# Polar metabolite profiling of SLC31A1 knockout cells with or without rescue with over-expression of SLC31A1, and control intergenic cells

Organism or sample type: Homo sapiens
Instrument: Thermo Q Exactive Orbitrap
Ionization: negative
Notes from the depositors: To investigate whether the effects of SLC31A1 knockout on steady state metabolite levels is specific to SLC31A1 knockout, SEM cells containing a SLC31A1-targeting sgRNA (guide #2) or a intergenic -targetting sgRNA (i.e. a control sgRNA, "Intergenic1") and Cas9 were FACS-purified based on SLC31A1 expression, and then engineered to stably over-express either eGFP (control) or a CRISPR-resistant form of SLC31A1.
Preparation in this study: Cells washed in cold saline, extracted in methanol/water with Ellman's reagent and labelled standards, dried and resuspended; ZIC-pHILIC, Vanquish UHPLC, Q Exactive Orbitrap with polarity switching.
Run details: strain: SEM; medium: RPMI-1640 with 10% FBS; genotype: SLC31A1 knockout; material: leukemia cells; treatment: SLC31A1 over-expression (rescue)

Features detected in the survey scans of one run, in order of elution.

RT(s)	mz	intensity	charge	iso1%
186	216.992	3.1e5	-	-
188	123.010	1.2e6	-	-
188	174.997	7.4e5	-	-
188	492.878	6.5e5	-	-
188	366.970	6.1e5	-	-
188	415.007	5.7e5	-	-
188	222.993	5.6e5	-	-
188	222.973	4.0e5	-	-
188	169.098	3.1e5	-	-
190	190.054	1.8e6	-	-
190	132.057	1.4e6	-	-
190	179.001	1.2e6	-	-
190	171.068	1.1e6	-	-
190	121.052	9.6e5	-	-
190	145.052	9.5e5	-	-
190	96.977	8.7e5	-	-
190	298.943	8.6e5	-	-
190	232.925	8.1e5	-	-
190	149.000	7.8e5	-	-
190	399.052	7.3e5	-	-
190	148.052	7.3e5	-	-
190	422.068	5.8e5	-	-
190	440.079	5.7e5	-	-
190	417.063	4.5e5	-	-
190	124.052	4.5e5	-	-
190	426.064	4.3e5	-	-
190	121.998	4.0e5	-	-
190	320.881	3.5e5	-	-
190	387.053	3.5e5	-	-
190	139.051	3.5e5	-	-
190	413.068	3.5e5	-	-
190	151.051	3.1e5	-	-
191	383.057	6.0e5	-	-
191	122.991	2.4e6	-	-
191	123.902	8.3e5	-	-
191	95.025	8.2e5	-	-
191	154.015	4.6e5	-	-
191	130.087	4.4e5	-	-
191	219.969	3.8e5	-	-
191	350.046	3.3e5	-	-
193	118.030	7.1e5	-	-
193	114.936	5.2e5	-	-
193	262.974	4.2e5	-	-
193	199.983	3.7e5	-	-
193	355.045	3.1e5	-	-
194	178.984	1.5e6	-	-
194	100.986	8.9e5	-	-
194	148.988	8.7e5	-	-
194	458.876	4.9e5	-	-
194	558.835	3.9e5	1	18
196	166.054	1.6e6	-	-
196	130.931	9.6e5	-	-
196	112.999	4.4e5	-	-
196	222.993	4.4e5	-	-
196	132.929	4.4e5	-	-
197	458.937	3.2e5	-	-
198	124.994	2.3e6	-	-
198	179.001	1.2e6	-	-
198	149.000	8.9e5	-	-
198	299.122	4.0e5	-	-
198	135.945	3.3e5	-	-
199	151.998	1.0e6	-	-
199	151.001	4.2e5	-	-
201	449.922	4.1e5	-	-
202	123.011	8.2e5	-	-
202	491.885	6.3e5	-	-
202	422.068	4.1e5	-	-
202	120.057	4.0e5	-	-
202	131.036	3.7e5	-	-
202	399.052	3.3e5	-	-
204	76.970	2.3e6	-	-
204	886.853	6.6e5	-	-
204	381.970	4.8e5	-	-
204	421.977	4.2e5	-	-
206	461.908	2.4e6	-	-
206	204.981	1.4e6	-	-
206	153.988	5.6e5	-	-
206	194.007	5.2e5	-	-
207	168.999	1.5e6	-	-
207	855.884	1.2e6	-	-
207	99.009	1.1e6	-	-
207	462.901	1.1e6	-	-
207	117.019	7.4e5	-	-
207	527.864	5.2e5	-	-
207	89.024	5.1e5	-	-
207	163.113	5.0e5	-	-
207	427.168	4.2e5	-	-
210	553.940	3.6e5	-	-
210	856.879	1.1e6	-	-
210	414.920	1.0e6	-	-
210	876.862	9.3e5	-	-
210	152.982	7.4e5	-	-
210	127.004	7.3e5	-	-
210	192.998	5.6e5	-	-
210	97.983	5.5e5	-	-
210	426.698	5.0e5	3	60
210	672.909	4.1e5	-	-
210	450.916	4.0e5	-	-
210	584.909	3.7e5	-	-
211	366.979	3.4e5	-	-
